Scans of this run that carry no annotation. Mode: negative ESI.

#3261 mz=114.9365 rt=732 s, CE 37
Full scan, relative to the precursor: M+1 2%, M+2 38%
strong (>30%): 114.9366
medium (5-30%): 71.7225
weak (<5%): 55.7105 59.0125 71.6662 79.3872 91.9547

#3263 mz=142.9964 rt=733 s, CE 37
strong (>30%): 75.0089
medium (5-30%): 61.9760 98.6088 107.2182 117.7624

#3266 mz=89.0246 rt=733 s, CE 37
strong (>30%): 62.3957 70.5352 72.4131 72.4168 81.8734 89.0246

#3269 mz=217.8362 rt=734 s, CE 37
strong (>30%): 126.9052 217.8364
medium (5-30%): 72.9487
weak (<5%): 71.9769

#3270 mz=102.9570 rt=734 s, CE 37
strong (>30%): 59.0139
weak (<5%): 55.0830 80.9130

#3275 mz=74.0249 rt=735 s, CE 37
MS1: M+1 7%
strong (>30%): 59.5799 61.3470 74.0246

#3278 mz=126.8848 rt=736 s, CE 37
strong (>30%): 126.9054
weak (<5%): 127.0489

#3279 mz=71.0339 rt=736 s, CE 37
strong (>30%): 51.8150 51.9426 58.6220 64.2235

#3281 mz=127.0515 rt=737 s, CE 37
strong (>30%): 126.9053

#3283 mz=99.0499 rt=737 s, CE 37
strong (>30%): 82.9544

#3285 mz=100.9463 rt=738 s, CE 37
strong (>30%): 100.9464
weak (<5%): 84.9515

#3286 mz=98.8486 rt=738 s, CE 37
strong (>30%): 82.9544

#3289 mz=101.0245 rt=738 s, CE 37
strong (>30%): 84.9514

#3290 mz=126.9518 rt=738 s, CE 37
strong (>30%): 126.9053
weak (<5%): 127.0491

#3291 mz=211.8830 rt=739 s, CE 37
strong (>30%): 126.9052
medium (5-30%): 211.8837
weak (<5%): 60.6080 71.2407 87.2553 103.6855 144.1678

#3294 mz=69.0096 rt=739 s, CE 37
strong (>30%): 66.9324 69.0095

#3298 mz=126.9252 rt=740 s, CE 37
strong (>30%): 126.9053
weak (<5%): 127.0515

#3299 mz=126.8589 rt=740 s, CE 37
strong (>30%): 126.9053
weak (<5%): 127.0518

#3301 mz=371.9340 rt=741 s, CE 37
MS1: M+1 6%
strong (>30%): 126.9054

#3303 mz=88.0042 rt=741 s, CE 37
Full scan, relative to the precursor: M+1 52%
strong (>30%): 57.9676 58.9071 66.0664 69.0693 74.9094 80.1002 80.8673 84.0878

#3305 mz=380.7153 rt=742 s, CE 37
strong (>30%): 126.9053
medium (5-30%): 380.7156
weak (<5%): 70.9933

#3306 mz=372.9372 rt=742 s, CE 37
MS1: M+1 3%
strong (>30%): 126.9054
weak (<5%): 54.9149 145.1407 354.6937

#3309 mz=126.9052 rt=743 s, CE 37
strong (>30%): 126.9054

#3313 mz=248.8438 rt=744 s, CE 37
strong (>30%): 98.9494
medium (5-30%): 126.9055 248.8440
weak (<5%): 112.9863

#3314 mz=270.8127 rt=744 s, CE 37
strong (>30%): 126.9054
weak (<5%): 57.9910 64.9789 270.8127

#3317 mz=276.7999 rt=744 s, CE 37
strong (>30%): 126.9053 276.8001

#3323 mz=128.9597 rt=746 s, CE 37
strong (>30%): 59.0641 82.8891 97.8532 105.9829 118.1139

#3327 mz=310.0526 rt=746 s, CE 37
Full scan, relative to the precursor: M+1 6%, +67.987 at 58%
strong (>30%): 64.9683 91.0573 102.0563 121.0707 126.9053 170.0429 174.0778

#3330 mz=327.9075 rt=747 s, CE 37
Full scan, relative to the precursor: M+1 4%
strong (>30%): 126.9053

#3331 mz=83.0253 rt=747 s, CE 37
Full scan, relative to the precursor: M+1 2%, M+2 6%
strong (>30%): 83.0253
weak (<5%): 53.0068 55.2923 71.4056 75.6441

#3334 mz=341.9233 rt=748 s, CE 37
strong (>30%): 126.9053
weak (<5%): 61.6867 220.6211 232.1900 314.0831

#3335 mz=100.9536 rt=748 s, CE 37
strong (>30%): 84.9514

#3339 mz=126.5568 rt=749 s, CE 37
strong (>30%): 126.9053
weak (<5%): 127.0505

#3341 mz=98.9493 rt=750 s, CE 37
strong (>30%): 98.9494
weak (<5%): 82.9545

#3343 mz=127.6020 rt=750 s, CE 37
strong (>30%): 91.0531 101.6879 105.2144 107.6848

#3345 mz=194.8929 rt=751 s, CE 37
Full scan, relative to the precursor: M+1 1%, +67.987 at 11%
strong (>30%): 126.9054
weak (<5%): 194.8935

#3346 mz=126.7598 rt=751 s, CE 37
strong (>30%): 126.9054
weak (<5%): 127.0493

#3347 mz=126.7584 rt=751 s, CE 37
strong (>30%): 126.9054
weak (<5%): 127.0497

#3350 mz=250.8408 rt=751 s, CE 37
strong (>30%): 100.9464
medium (5-30%): 126.9053 250.8411
weak (<5%): 77.9299 83.9338 106.0898 108.1136 138.0965 220.8231

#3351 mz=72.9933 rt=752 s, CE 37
strong (>30%): 53.4222 54.7668 55.3285 70.1874 72.9931

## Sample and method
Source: Mus musculus
MS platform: Thermo Q Exactive Plus Orbitrap
Sample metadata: material: primary hepatocytes; treatment: 5 mM glutamine resupply after glutamine-free medium; time: 60 min after glutamine; genotype: GLS2 knockout; chromatography: Other; HILICpak VT50 2D column (150 mm x 2.0 mm, 5 µm particle size, Shodex, Japan)
Data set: GLS2KO vs WT mouse hepatocytes
